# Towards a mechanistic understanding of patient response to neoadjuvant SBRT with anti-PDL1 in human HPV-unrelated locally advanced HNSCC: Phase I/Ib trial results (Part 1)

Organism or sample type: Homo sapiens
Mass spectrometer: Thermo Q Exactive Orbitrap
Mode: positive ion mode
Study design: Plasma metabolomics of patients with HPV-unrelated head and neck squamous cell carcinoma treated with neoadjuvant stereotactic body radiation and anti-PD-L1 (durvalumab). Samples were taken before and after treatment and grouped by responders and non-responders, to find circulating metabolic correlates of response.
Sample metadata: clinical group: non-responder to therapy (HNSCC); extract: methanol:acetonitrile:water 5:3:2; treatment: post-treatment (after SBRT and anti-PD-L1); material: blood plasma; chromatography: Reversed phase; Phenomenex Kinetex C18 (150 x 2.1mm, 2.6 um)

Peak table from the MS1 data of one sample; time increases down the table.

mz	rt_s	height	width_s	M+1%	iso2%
172.169	128	3.5e4	3	-	-
374.326	128	1.9e4	2	-	-
300.289	128	1.5e4	3	-	-
798.537	128	1.5e4	13	-	-
422.326	128	1.2e4	3	-	-
342.337	128	1.2e4	8	-	-
299.149	128	9.8e3	4	-	-
835.600	128	7.5e3	3	-	-
183.174	128	7.3e3	4	-	-
723.539	128	6.8e3	5	-	-
226.216	128	5.6e3	6	-	-
372.310	129	3.8e4	3	21	-
201.185	129	9.7e3	3	-	-
283.018	129	9.2e3	7	-	-
304.300	129	7.9e4	3	21	-
437.193	129	6.9e4	6	24	-
119.086	129	4.1e4	5	-	-
281.138	129	3.3e4	5	-	-
412.320	129	3.0e4	3	35	-
179.106	129	8.9e3	4	-	-
212.201	130	1.5e5	3	13	-
122.925	130	1.7e4	5	-	-
112.896	130	1.7e4	9	-	-
136.112	130	1.3e4	9	-	-
137.132	130	1.2e4	3	-	-
134.096	130	8.0e3	6	-	-
287.973	130	7.8e3	5	-	-
258.279	130	1.3e4	3	-	-
194.117	130	4.9e3	6	-	-
623.342	131	1.3e4	4	40	-
640.368	131	6.7e3	2	-	-
398.326	131	3.7e4	3	30	-
302.232	131	1.6e4	2	-	-
285.206	131	9.4e3	3	-	-
96.922	131	8.9e3	4	-	-
256.300	132	1.6e5	3	16	-
312.159	132	1.2e4	2	-	-
149.060	132	1.1e4	3	-	-
480.308	132	8.3e3	16	-	-
840.524	132	5.5e3	2	-	-
279.206	132	1.5e4	2	-	-
296.295	132	8.7e3	9	-	-
101.108	132	7.4e3	3	-	-
170.096	132	7.3e3	3	-	-
195.101	133	7.6e3	4	-	-
299.061	133	5.5e3	2	-	-
424.342	133	1.3e5	3	25	-
298.347	133	1.2e4	3	-	-
357.278	133	9.6e3	2	-	-
136.022	133	6.9e3	6	-	-
172.097	133	5.1e3	2	-	-
281.165	134	4.4e4	4	17	-
371.363	134	1.8e4	3	-	-
84.045	135	1.4e5	5	-	-
136.076	135	1.2e4	3	-	-
147.080	135	1.2e4	5	-	-
550.628	136	1.0e4	14	-	-
121.975	136	8.2e3	4	-	-
299.061	136	9.9e3	14	-	-
139.157	136	8.9e3	4	-	-
83.040	136	1.7e4	9	-	-
281.051	136	1.3e4	29	-	-
595.135	136	1.1e4	9	-	-
128.045	136	1.1e4	9	-	-
538.149	136	1.1e4	14	-	-
161.078	136	1.0e4	11	-	-
228.232	136	7.4e3	5	-	-
241.074	136	7.3e3	4	-	-
85.067	137	1.3e4	2	-	-
269.107	137	9.7e3	12	-	-
267.172	137	5.3e4	3	-	-
83.486	137	2.1e4	6	-	-
235.169	137	1.2e4	3	-	-
136.076	138	1.5e4	4	-	-
162.077	138	7.0e3	4	-	-
155.106	138	6.8e3	5	-	-
365.136	138	8.7e3	2	-	-
83.040	139	1.9e4	3	-	-
163.075	139	1.3e4	2	-	-
128.042	139	7.5e3	3	-	-
145.041	139	6.8e3	3	-	-
118.050	139	1.6e5	13	-	-
160.097	139	1.5e4	13	-	-
115.076	139	1.2e4	20	-	-
89.060	139	1.2e4	17	-	-
200.201	139	1.1e4	10	-	-
172.169	139	1.1e4	8	-	-
196.119	139	1.0e4	7	-	-
156.102	139	1.0e4	17	-	-
126.074	139	9.8e3	7	-	-
101.048	139	9.5e3	7	-	-
124.076	139	9.4e3	13	-	-
160.080	139	9.3e3	6	-	-
140.036	139	9.2e3	3	-	-
121.059	139	8.8e3	4	-	-
87.081	139	8.7e3	6	-	-
220.083	139	8.2e3	5	-	-
209.103	139	7.8e3	6	-	-
86.037	139	7.2e3	3	-	-
612.168	139	7.2e3	6	-	-
429.089	139	6.7e3	5	-	-
180.113	139	6.2e3	4	-	-
87.045	139	9.8e3	11	-	-
366.373	139	6.9e3	4	-	-
402.357	140	5.7e4	3	29	-
332.331	140	3.4e4	3	-	-
83.081	140	2.1e4	3	-	-
399.250	140	1.6e4	2	-	-
136.076	140	1.6e4	5	-	-
272.258	140	1.2e4	6	-	-
166.061	140	1.1e4	8	-	-
170.096	140	7.9e3	6	-	-
219.107	140	6.4e3	3	-	-
400.342	140	1.2e5	4	31	-
105.045	141	1.1e4	10	-	-
611.166	141	1.4e4	11	-	-
154.050	141	9.1e3	6	-	-
253.216	141	6.1e3	4	-	-
279.159	142	7.5e4	3	-	-
190.050	142	1.3e4	4	-	-
149.023	142	8.6e4	3	-	-
301.140	142	2.0e4	3	-	-
205.086	142	1.9e4	3	-	-
744.552	142	1.0e4	5	-	-
155.107	142	8.1e3	7	-	-
159.084	142	8.1e3	3	-	-
198.107	142	1.2e4	22	-	-
151.087	142	7.2e3	5	-	-
143.045	142	6.4e3	3	-	-
426.357	143	2.5e5	2	31	-
82.638	143	2.4e4	5	-	-
83.487	143	2.3e4	3	-	-
85.068	143	1.8e4	8	-	-
140.058	143	1.5e4	25	-	-
374.098	143	1.1e4	17	-	-
85.062	143	1.1e4	3	-	-
122.084	143	8.8e3	9	-	-
126.030	143	8.1e3	3	-	-
140.126	143	8.1e3	7	-	-
147.077	143	6.9e3	4	-	-
170.081	143	1.4e4	30	-	-
216.088	143	1.0e4	2	-	-
79.042	143	8.4e3	9	-	-
167.081	143	7.2e3	11	-	-
120.056	144	9.6e4	13	-	-
256.263	144	1.2e4	11	-	-
162.066	144	1.2e4	8	-	-
192.101	144	1.1e4	10	-	-
241.074	144	1.1e4	2	-	-
136.082	144	1.0e4	8	-	-
669.174	144	9.4e3	16	-	-
196.091	144	8.7e3	3	-	-
326.378	144	2.6e4	4	-	-
136.076	144	1.3e4	3	-	-
403.232	145	6.9e4	2	-	-
425.214	145	5.9e4	2	-	-
118.069	145	2.9e4	19	-	-
156.042	145	2.1e4	4	-	-
179.129	145	1.0e4	6	-	-
86.084	145	9.6e3	7	-	-
750.590	145	7.2e3	3	-	-
284.331	146	2.2e4	4	-	-
115.070	146	1.2e4	11	-	-
595.156	146	1.0e4	19	-	-
169.145	146	9.6e3	3	-	-
169.072	146	9.5e3	5	-	-
140.037	146	8.7e3	7	-	-
145.097	146	1.1e4	15	-	-
147.056	146	9.5e3	11	-	-
797.585	147	1.3e4	8	-	-
112.896	147	1.7e4	6	-	-
343.295	147	4.2e4	4	-	-
146.117	147	3.4e4	5	-	-
122.097	147	2.5e4	5	-	-
108.081	147	2.3e4	4	-	-
805.554	147	1.9e4	6	-	-
135.003	147	1.8e4	25	-	-
798.538	147	1.7e4	8	-	-
136.076	147	1.5e4	2	-	-
142.123	147	1.2e4	6	-	-
100.113	147	1.1e4	7	-	-
725.556	147	9.5e3	5	-	-
556.173	147	9.4e3	9	-	-
110.035	147	9.1e3	4	-	-
83.081	148	3.1e4	7	-	-
253.227	148	2.6e4	3	-	-
610.183	148	2.3e4	5	-	-
150.128	148	2.1e4	6	-	-
465.128	148	1.4e4	9	-	-
752.557	148	1.2e4	9	-	-
630.193	148	1.1e4	11	-	-
254.248	148	1.0e4	5	-	-
130.098	148	9.3e3	9	-	-
114.043	148	9.1e3	9	-	-
216.923	148	8.7e3	4	-	-
138.906	148	8.4e3	6	-	-
127.062	148	7.0e3	4	-	-
85.068	148	1.7e4	5	-	-
480.157	148	1.6e4	3	-	-
134.045	148	1.1e4	11	-	-
102.068	148	8.4e3	4	-	-
174.077	149	1.5e4	9	-	-
269.107	149	1.1e4	3	-	-
356.070	149	1.1e4	11	-	-
216.088	149	1.0e4	4	-	-
189.077	149	9.6e3	4	-	-
119.082	149	1.7e4	9	-	-
113.060	149	6.3e4	5	-	-
83.040	149	3.2e4	6	-	-
82.639	149	2.5e4	2	-	-
83.487	149	2.4e4	2	-	-
217.104	149	2.3e4	3	-	-
776.607	149	1.5e4	3	-	-
248.059	149	1.4e4	17	-	-
230.103	149	1.2e4	6	-	-
391.284	149	1.2e4	4	-	-
109.059	149	9.2e3	4	-	-
83.082	150	2.3e4	2	-	-
136.112	150	1.5e4	4	-	-
120.081	150	1.3e4	9	-	-
241.074	150	1.1e4	8	-	-
802.534	150	9.0e3	5	-	-
365.277	150	8.9e3	4	-	-
86.072	150	1.2e4	10	-	-
103.087	150	1.2e4	10	-	-
129.102	150	1.0e4	10	-	-
70.030	150	1.0e4	5	-	-
168.113	150	8.6e3	16	-	-
841.527	151	1.1e4	6	-	-
228.232	151	1.1e4	17	-	-
204.124	151	1.1e4	7	-	-
178.072	151	8.7e3	3	-	-
128.045	151	1.7e4	17	-	-
82.042	151	1.0e4	4	-	-
169.145	151	9.3e3	3	-	-
161.078	151	9.2e3	4	-	-
654.331	152	1.8e5	2	36	-
637.305	152	7.9e4	2	-	-
659.286	152	4.8e4	2	-	-
279.232	152	2.6e4	2	-	-
70.041	152	8.4e3	3	-	-
127.062	152	7.0e3	2	-	-
108.056	153	1.1e5	19	-	-
166.061	153	1.3e4	8	-	-
192.101	153	1.1e4	6	-	-
129.046	153	1.7e4	21	-	-
374.098	153	1.4e4	10	-	-
87.045	153	1.3e4	6	-	-
160.097	153	1.2e4	26	-	-
132.003	153	1.2e4	10	-	-
121.059	153	1.2e4	2	-	-
234.098	153	1.2e4	11	-	-
85.053	153	9.4e3	6	-	-
189.077	153	8.6e3	2	-	-
114.079	153	8.0e3	4	-	-
196.119	154	9.9e3	9	-	-
124.076	154	9.6e3	10	-	-
248.059	154	8.8e3	9	-	-
111.044	155	9.6e3	7	-	-
257.114	155	8.9e3	7	-	-
151.087	155	7.7e3	3	-	-
702.562	155	7.4e3	3	-	-
675.675	156	1.6e4	2	-	-
733.555	156	1.0e4	3	-	-
126.074	156	1.3e4	13	-	-
115.070	156	1.1e4	12	-	-
169.072	156	9.3e3	9	-	-
79.042	156	8.6e3	2	-	-
110.035	156	8.2e3	5	-	-
118.065	156	1.1e4	11	-	-
86.037	156	1.0e4	5	-	-
813.618	156	8.0e3	4	-	-
121.059	156	7.9e3	3	-	-
228.196	156	7.8e3	3	-	-
87.081	156	7.6e3	4	-	-
136.076	157	2.0e4	8	-	-
556.441	157	1.1e4	5	-	-
116.053	157	7.4e3	4	-	-
776.606	157	7.0e3	3	-	-
430.389	157	7.0e4	4	34	-
198.107	157	9.8e3	2	-	-
468.389	158	1.9e4	7	-	-
512.415	158	1.7e4	5	-	-
83.041	158	1.2e4	2	-	-
424.363	158	2.1e4	6	-	-
225.138	158	7.4e3	3	-	-
132.066	158	1.2e4	33	-	-
99.045	158	1.2e4	10	-	-
184.957	158	1.1e4	25	-	-
380.337	159	2.0e4	4	-	-
319.284	159	1.6e4	2	-	-
129.139	159	1.5e4	5	-	-
341.266	159	1.4e4	2	-	-
118.065	159	9.6e3	3	-	-
336.311	159	2.5e4	2	-	-
428.373	160	4.2e4	4	32	-
121.975	160	2.4e4	13	-	-
112.896	160	2.1e4	9	-	-
785.585	160	1.9e4	8	-	-
156.041	160	1.7e4	3	-	-
240.232	160	1.5e4	22	-	-
122.925	160	1.5e4	6	-	-
132.987	160	1.4e4	22	-	-
227.154	160	1.2e4	9	-	-
129.102	160	8.5e3	4	-	-
82.639	160	1.6e4	6	-	-
142.050	160	1.4e4	28	-	-
153.066	160	1.3e4	37	-	-
81.018	160	1.3e4	25	-	-
134.045	160	1.0e4	7	-	-
180.065	160	9.4e3	14	-	-
79.042	160	9.3e3	6	-	-
776.605	160	8.2e3	2	-	-
125.071	161	1.6e5	33	-	-
127.039	161	1.2e5	30	14	-
143.034	161	5.7e4	14	-	-
83.040	161	3.2e4	5	-	-
220.083	161	2.0e4	4	-	-
122.084	161	1.6e4	5	-	-
118.065	161	1.5e4	3	-	-
192.101	161	1.4e4	8	-	-
147.079	161	1.3e4	8	-	-
136.022	161	1.3e4	27	-	-
90.092	161	1.2e4	20	-	-
158.964	161	1.1e4	20	-	-
228.232	161	1.1e4	4	-	-
147.078	161	1.1e4	22	-	-
100.027	161	1.1e4	8	-	-
429.088	161	9.7e3	6	-	-
222.098	161	9.0e3	4	-	-
197.067	161	7.9e3	4	-	-
99.044	161	1.4e4	4	-	-
158.056	161	1.2e4	8	-	-
268.263	161	1.1e4	12	-	-
216.124	161	1.1e4	8	-	-
216.088	161	1.1e4	4	-	-
144.138	161	1.0e4	5	-	-
132.003	161	1.0e4	5	-	-
831.569	161	9.9e3	2	-	-
182.081	161	9.6e3	6	-	-
346.009	161	9.4e3	4	-	-
352.321	162	1.6e4	2	-	-
675.543	162	1.3e4	13	-	-
518.322	162	1.3e4	8	-	-
169.072	162	9.4e3	3	-	-
154.050	162	9.1e3	2	-	-
742.535	162	1.5e4	11	-	-
196.119	162	9.9e3	6	-	-
391.284	162	9.7e3	3	-	-
80.949	162	1.5e5	12	-	-
82.946	162	5.0e4	12	-	-
96.922	162	2.6e4	3	-	-
680.479	162	1.7e4	8	-	-
73.077	162	1.6e4	8	-	-
570.457	162	1.4e4	4	-	-
215.128	162	1.3e4	31	-	-
179.129	162	1.3e4	12	-	-
87.045	162	1.0e4	4	-	-
797.585	162	1.0e4	5	-	-
89.060	162	8.6e3	4	-	-
156.102	163	8.8e3	17	-	-
83.487	163	2.8e4	3	-	-
315.093	163	1.4e4	5	-	-
145.097	163	1.2e4	7	-	-
234.098	163	1.1e4	8	-	-
241.119	163	1.1e4	5	-	-
554.175	164	1.3e5	2	54	30
438.379	164	2.9e4	4	-	-
542.321	164	2.3e4	7	-	-
482.405	164	2.0e4	4	-	-
754.534	164	1.2e4	2	-	-
213.142	164	1.1e4	3	-	-
770.565	164	3.2e4	7	56	-
350.326	164	1.5e4	3	-	-
663.453	164	1.5e4	6	-	-
733.556	164	1.2e4	8	-	-
178.097	164	9.3e3	3	-	-
539.147	164	9.0e3	4	-	-
137.065	164	9.0e3	10	-	-
184.073	164	3.4e4	8	-	-
99.045	164	1.2e4	6	-	-
808.582	165	1.7e5	8	51	20
787.603	165	1.5e5	7	43	-
806.568	165	1.4e5	7	49	-
281.247	165	7.2e4	2	-	-
768.551	165	7.0e4	12	-	-
780.552	165	5.7e4	8	-	-
146.117	165	5.3e4	5	-	-
775.603	165	4.6e4	7	-	-
804.550	165	4.2e4	5	-	-
263.237	165	3.9e4	2	-	-
796.581	165	3.8e4	6	-	-
828.551	165	3.8e4	7	60	-
369.351	165	3.4e4	2	-	-
544.338	165	2.9e4	8	-	-
526.431	165	2.8e4	4	-	-
757.555	165	2.8e4	8	-	-
394.353	165	2.7e4	4	-	-
795.571	165	2.2e4	13	-	-
702.562	165	1.9e4	4	-	-
